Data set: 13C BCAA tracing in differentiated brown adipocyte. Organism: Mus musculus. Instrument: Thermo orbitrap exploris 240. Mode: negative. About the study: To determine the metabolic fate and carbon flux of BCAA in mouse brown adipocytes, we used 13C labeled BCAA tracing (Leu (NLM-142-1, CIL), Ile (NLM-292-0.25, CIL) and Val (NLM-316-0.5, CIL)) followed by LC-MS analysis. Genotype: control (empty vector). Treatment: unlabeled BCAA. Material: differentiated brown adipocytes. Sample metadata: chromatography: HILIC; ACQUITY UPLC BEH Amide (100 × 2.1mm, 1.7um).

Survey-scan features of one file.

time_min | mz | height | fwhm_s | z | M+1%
4.97 | 294.040 | 3.1e5 | 6 | - | -
4.97 | 125.900 | 2.9e5 | 11 | - | -
4.97 | 324.051 | 2.8e5 | 7 | 1 | 10
4.97 | 273.067 | 2.8e5 | 6 | 1 | 11
4.97 | 224.068 | 2.4e5 | 6 | - | -
4.97 | 429.154 | 2.1e5 | 3 | - | -
4.97 | 390.143 | 2.1e5 | 3 | - | -
4.97 | 288.060 | 2.0e5 | 4 | - | -
4.97 | 336.062 | 2.0e5 | 7 | 1 | 13
4.97 | 125.899 | 1.9e5 | 10 | - | -
4.97 | 263.038 | 1.8e5 | 4 | - | -
4.97 | 150.016 | 1.8e5 | 7 | - | -
4.97 | 330.116 | 1.7e5 | 4 | - | -
4.97 | 116.935 | 1.7e5 | 13 | - | -
4.97 | 341.032 | 1.7e5 | 6 | - | -
4.97 | 213.052 | 1.6e5 | 7 | - | -
4.97 | 222.030 | 1.5e5 | 7 | - | -
4.97 | 132.868 | 1.4e5 | 12 | - | -
4.97 | 526.166 | 1.4e5 | 5 | 1 | 29
4.97 | 309.043 | 1.3e5 | 6 | - | -
4.97 | 94.925 | 1.3e5 | 11 | - | -
4.97 | 256.094 | 1.3e5 | 6 | - | -
4.97 | 286.051 | 1.3e5 | 6 | - | -
4.97 | 321.051 | 1.2e5 | 10 | - | -
4.97 | 283.030 | 1.2e5 | 12 | - | -
4.97 | 319.090 | 1.2e5 | 12 | - | -
4.97 | 195.041 | 1.1e5 | 6 | - | -
4.97 | 202.070 | 1.1e5 | 7 | - | -
4.97 | 297.032 | 1.1e5 | 6 | - | -
4.97 | 208.935 | 1.0e5 | 13 | - | -
4.97 | 357.035 | 9.5e4 | 6 | - | -
4.97 | 127.897 | 9.4e4 | 11 | - | -
4.97 | 212.835 | 9.1e4 | 3 | - | -
4.97 | 134.865 | 8.5e4 | 5 | - | -
4.97 | 299.071 | 8.4e4 | 4 | - | -
4.97 | 398.124 | 8.3e4 | 6 | - | -
4.97 | 277.015 | 8.3e4 | 3 | - | -
4.97 | 189.058 | 7.9e4 | 6 | - | -
4.98 | 130.051 | 1.0e6 | 7 | 1 | 7
4.98 | 160.062 | 8.2e5 | 3 | 1 | 6
4.98 | 155.002 | 6.6e5 | 13 | - | -
4.98 | 256.060 | 6.6e5 | 6 | 1 | 11
4.98 | 221.012 | 4.0e5 | 7 | 1 | 9
4.98 | 183.016 | 2.1e5 | 4 | - | -
4.98 | 202.089 | 1.2e5 | 6 | - | -
4.98 | 383.146 | 9.8e4 | 3 | - | -
5.00 | 179.056 | 5.2e5 | 6 | - | -
5.01 | 217.003 | 1.1e6 | 9 | - | -
5.04 | 356.111 | 1.2e5 | 5 | - | -
5.04 | 170.833 | 8.8e4 | 7 | - | -
5.05 | 160.062 | 9.9e5 | 4 | - | -
5.05 | 101.024 | 6.3e5 | 19 | - | -
5.05 | 190.037 | 3.7e5 | 7 | - | -
5.05 | 383.130 | 3.4e5 | 4 | 1 | 10
5.05 | 288.077 | 2.4e5 | 5 | - | -
5.05 | 258.075 | 2.0e5 | 4 | - | -
5.05 | 201.088 | 1.7e5 | 6 | - | -
5.05 | 86.025 | 1.6e5 | 6 | - | -
5.05 | 294.094 | 8.2e4 | 3 | - | -
5.05 | 283.164 | 8.0e4 | 3 | - | -
5.07 | 179.056 | 1.0e6 | 6 | 1 | 6
5.07 | 212.090 | 5.1e5 | 5 | 1 | 9
5.07 | 285.094 | 3.9e5 | 5 | 1 | 7
5.07 | 282.085 | 2.3e5 | 3 | - | -
5.07 | 310.151 | 2.1e5 | 4 | - | -
5.07 | 179.038 | 1.5e5 | 7 | - | -
5.07 | 113.024 | 1.4e5 | 12 | - | -
5.07 | 228.065 | 1.0e5 | 3 | - | -
5.07 | 143.035 | 1.0e5 | 13 | - | -
5.07 | 146.028 | 9.9e4 | 6 | - | -
5.07 | 222.098 | 8.6e4 | 4 | - | -
5.07 | 370.080 | 8.2e4 | 5 | - | -
5.08 | 197.043 | 5.3e5 | 8 | - | -
5.08 | 279.084 | 4.8e5 | 5 | 1 | 10
5.08 | 367.105 | 1.9e5 | 8 | 1 | 14
5.08 | 396.151 | 1.1e5 | 3 | - | -
5.09 | 146.046 | 6.2e5 | 5 | 1 | 5
5.09 | 330.116 | 3.5e5 | 5 | 1 | 8
5.09 | 326.110 | 1.0e5 | 5 | - | -
5.09 | 161.009 | 9.2e4 | 6 | - | -
5.11 | 186.046 | 1.0e6 | 3 | - | -
5.11 | 119.035 | 4.6e5 | 11 | - | -
5.11 | 92.928 | 2.2e5 | 3 | - | -
5.11 | 96.970 | 2.1e5 | 14 | - | -
5.11 | 134.895 | 2.0e5 | 11 | - | -
5.11 | 170.024 | 2.0e5 | 16 | - | -
5.11 | 303.097 | 1.7e5 | 4 | - | -
5.11 | 252.065 | 8.9e4 | 6 | - | -
5.13 | 217.003 | 1.2e6 | 7 | - | -
5.13 | 88.040 | 2.8e5 | 3 | - | -
5.15 | 398.167 | 9.8e5 | 4 | 1 | 15
5.15 | 111.020 | 3.6e5 | 8 | - | -
5.15 | 435.198 | 2.6e5 | 9 | 1 | 32
5.15 | 365.156 | 2.1e5 | 3 | - | -
5.15 | 146.082 | 1.8e5 | 3 | - | -
5.15 | 281.091 | 1.3e5 | 4 | - | -
5.15 | 194.046 | 1.3e5 | 7 | - | -
5.15 | 372.106 | 1.2e5 | 4 | - | -
5.15 | 306.131 | 1.2e5 | 7 | - | -
5.15 | 152.996 | 9.9e4 | 8 | - | -
